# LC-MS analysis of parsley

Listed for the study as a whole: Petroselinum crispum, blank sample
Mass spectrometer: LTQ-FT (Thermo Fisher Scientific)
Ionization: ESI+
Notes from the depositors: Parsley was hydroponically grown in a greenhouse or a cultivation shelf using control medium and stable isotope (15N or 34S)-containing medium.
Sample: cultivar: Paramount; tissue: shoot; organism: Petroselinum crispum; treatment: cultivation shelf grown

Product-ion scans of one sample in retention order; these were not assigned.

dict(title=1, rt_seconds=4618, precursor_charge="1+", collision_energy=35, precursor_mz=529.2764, mass_to_charge=[365.2838], height=[100.0])

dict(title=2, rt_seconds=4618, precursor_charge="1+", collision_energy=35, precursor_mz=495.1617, mass_to_charge=[395.1313, 205.0210, 187.0986, 185.0909, 451.2477, 372.9418, 160.9961, 182.9491, 164.9383], height=[100.0, 16.6, 13.3, 10.1, 9.1, 5.2, 4.2, 4.0, 3.8])

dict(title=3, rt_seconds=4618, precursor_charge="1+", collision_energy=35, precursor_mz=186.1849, mass_to_charge=[116.0024, 88.0019, 71.0318, 144.1204, 74.0090], height=[100.0, 11.5, 5.8, 5.5, 2.9])

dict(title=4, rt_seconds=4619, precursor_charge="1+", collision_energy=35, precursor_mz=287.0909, mass_to_charge=[203.0051, 202.1549, 201.0011], height=[100.0, 6.8, 2.4])

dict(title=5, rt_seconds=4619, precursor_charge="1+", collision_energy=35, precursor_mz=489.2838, mass_to_charge=[325.2373, 471.3726, 147.0023, 215.2254, 221.0538, 251.2133, 289.2397, 233.2611, 307.2863, 269.2106, 453.4199, 165.1305, 173.0906], height=[100.0, 86.0, 26.7, 24.4, 22.9, 22.1, 18.5, 15.4, 13.8, 5.0, 4.2, 2.5, 2.3])

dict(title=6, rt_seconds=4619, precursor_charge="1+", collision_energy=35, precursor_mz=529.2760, mass_to_charge=[365.2810], height=[100.0])

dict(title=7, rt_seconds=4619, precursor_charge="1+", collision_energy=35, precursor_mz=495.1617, mass_to_charge=[395.1453, 205.0055, 185.0629, 187.0957, 451.3286, 373.0996, 165.0195, 161.0373, 476.3648, 477.2518, 182.9652], height=[100.0, 12.5, 11.5, 11.4, 8.7, 4.6, 4.4, 3.8, 2.9, 2.6, 2.4])

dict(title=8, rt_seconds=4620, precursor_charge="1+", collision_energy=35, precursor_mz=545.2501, mass_to_charge=[527.3440, 471.3090, 381.2920, 499.4291, 530.4126, 373.1168, 437.3058, 509.2321, 445.3756, 365.3172, 307.2585, 429.8752, 391.4803, 301.1819, 501.5399, 325.1784, 457.2109, 339.4012, 448.6972, 333.2379, 285.1729, 375.4218, 410.3431, 528.2960, 411.2666, 367.2369, 506.6699, 379.1873], height=[100.0, 20.3, 17.6, 13.2, 10.9, 10.8, 10.5, 10.2, 10.1, 9.4, 8.6, 7.9, 7.6, 7.5, 7.4, 7.2, 7.0, 6.8, 6.8, 6.5, 6.4, 6.3, 6.2, 6.0, 5.6, 5.6, 5.5, 5.4])

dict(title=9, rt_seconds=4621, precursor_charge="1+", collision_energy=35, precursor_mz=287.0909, mass_to_charge=[203.0052, 202.1360, 201.0238], height=[100.0, 5.5, 3.2])

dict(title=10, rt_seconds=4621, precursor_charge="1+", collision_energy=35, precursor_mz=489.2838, mass_to_charge=[325.2559, 471.3542, 146.9395, 251.1771, 221.0237, 233.1908, 215.1817, 289.2076, 307.2526, 453.3472, 269.0641, 165.1123, 187.0215, 235.1712], height=[100.0, 80.5, 25.0, 22.9, 21.6, 19.9, 17.4, 15.5, 10.6, 5.2, 4.1, 3.8, 2.4, 2.2])

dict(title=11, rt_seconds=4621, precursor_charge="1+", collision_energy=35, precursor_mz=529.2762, mass_to_charge=[365.2578], height=[100.0])

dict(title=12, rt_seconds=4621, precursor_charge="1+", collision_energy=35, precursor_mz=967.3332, mass_to_charge=[642.3093, 804.4770, 930.7541, 532.3680, 923.7309, 847.5410, 624.5482, 709.2950, 701.4536, 324.8778, 637.4498, 949.6269, 910.0035, 865.5587, 474.2939, 922.5683, 920.7562, 833.8043, 835.4461, 504.2257, 920.0488, 851.6318, 821.3176, 623.2174, 801.8145, 780.4761, 948.6287, 405.1745], height=[100.0, 85.1, 75.2, 72.8, 61.5, 58.9, 56.2, 44.6, 41.9, 40.3, 38.0, 37.2, 35.6, 35.6, 30.7, 30.3, 27.5, 26.8, 24.1, 22.9, 22.8, 21.3, 20.9, 20.9, 17.7, 17.5, 16.6, 16.6])
